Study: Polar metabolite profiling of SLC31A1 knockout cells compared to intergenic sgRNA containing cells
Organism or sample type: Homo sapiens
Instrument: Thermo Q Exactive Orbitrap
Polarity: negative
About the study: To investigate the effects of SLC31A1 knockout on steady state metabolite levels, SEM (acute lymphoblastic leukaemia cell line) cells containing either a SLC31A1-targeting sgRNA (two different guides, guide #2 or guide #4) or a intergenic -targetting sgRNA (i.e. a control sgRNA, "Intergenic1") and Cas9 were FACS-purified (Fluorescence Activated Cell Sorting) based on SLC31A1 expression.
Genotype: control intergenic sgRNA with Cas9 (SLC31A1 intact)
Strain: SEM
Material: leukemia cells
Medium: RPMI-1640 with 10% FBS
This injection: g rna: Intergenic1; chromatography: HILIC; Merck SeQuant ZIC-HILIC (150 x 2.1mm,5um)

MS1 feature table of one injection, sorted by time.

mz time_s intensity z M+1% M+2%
348.978 180 2.2e5 - - -
397.947 180 2.1e5 - - -
185.112 180 1.5e5 - - -
137.982 180 1.4e5 - - -
307.989 180 1.3e5 - - -
109.041 181 7.5e5 - - -
137.036 181 5.1e5 - - -
470.948 181 3.1e5 - - -
132.057 181 2.9e5 - - -
197.009 181 2.7e5 - - -
178.051 181 1.9e5 - - -
430.924 181 1.7e5 - - -
730.901 181 1.6e5 - - -
138.022 181 1.6e5 - - -
149.991 182 4.8e5 - - -
123.009 182 3.9e5 - - -
171.999 182 2.7e5 - - -
408.004 182 2.1e5 - - -
346.981 182 1.6e5 - - -
222.993 183 4.4e5 - - -
500.920 183 3.3e5 - - -
95.991 183 2.1e5 - - -
96.977 183 2.0e5 - - -
715.930 183 1.8e5 - - -
186.031 183 1.4e5 - - -
74.004 183 1.3e5 - - -
179.057 184 7.2e5 - - -
162.993 184 5.7e5 - - -
190.054 184 4.4e5 - - -
524.948 184 2.8e5 - - -
169.984 184 2.3e5 - - -
415.007 184 2.2e5 - - -
84.009 186 2.4e5 - - -
311.915 186 2.1e5 - - -
169.933 186 1.1e5 - - -
75.009 186 9.0e4 - - -
121.029 187 1.2e6 1 11 -
366.970 187 3.8e5 - - -
313.056 187 1.3e5 - - -
166.051 187 1.3e5 - - -
254.067 188 6.9e5 - - -
111.008 188 5.5e5 - - -
714.927 188 4.8e5 - - -
193.017 188 3.0e5 - - -
150.987 188 1.8e5 - - -
121.012 188 1.6e5 - - -
149.004 189 2.1e5 - - -
90.022 189 1.4e5 - - -
353.049 190 4.6e5 - - -
446.724 190 1.5e5 - - -
371.017 190 1.2e5 - - -
150.997 191 3.5e5 - - -
194.006 191 2.9e5 - - -
164.996 191 2.3e5 - - -
143.071 191 1.2e5 - - -
522.853 193 1.8e5 - - -
199.025 193 1.4e5 - - -
117.022 193 1.2e5 - - -
80.980 193 1.1e5 - - -
83.014 194 9.0e5 - - -
141.019 194 2.7e5 - - -
285.025 194 1.4e5 - - -
106.041 194 1.2e5 - - -
225.981 195 4.2e5 - - -
152.985 195 1.6e5 - - -
93.034 195 1.4e5 - - -
480.891 196 4.4e5 - - -
726.865 196 1.9e5 - - -
154.015 196 1.8e5 - - -
129.056 196 1.6e5 - - -
710.984 196 1.5e5 - - -
151.040 196 1.5e5 - - -
179.000 197 1.5e6 - - -
179.992 197 1.4e6 - - -
259.046 197 3.0e5 - - -
287.041 197 2.2e5 - - -
223.025 197 2.0e5 - - -
379.007 198 9.7e5 - - -
448.980 198 4.0e5 - - -
257.030 198 2.8e5 - - -
123.010 198 2.8e5 - - -
171.030 198 2.2e5 - - -
122.995 200 8.1e5 - - -
918.831 200 5.2e5 - - -
204.981 201 2.6e5 - - -
166.999 201 2.3e5 - - -
558.836 201 1.7e5 - - -
138.022 201 1.7e5 - - -
171.103 201 1.4e5 - - -
137.024 201 1.3e5 - - -
193.017 202 2.6e5 - - -
165.988 202 2.4e5 - - -
704.885 202 2.3e5 - - -
129.092 202 2.1e5 - - -
90.022 202 1.2e5 - - -
148.988 203 9.5e5 - - -
462.900 203 6.6e5 - - -
458.936 203 3.5e5 - - -
283.264 203 2.0e5 - - -
149.005 203 1.3e5 - - -
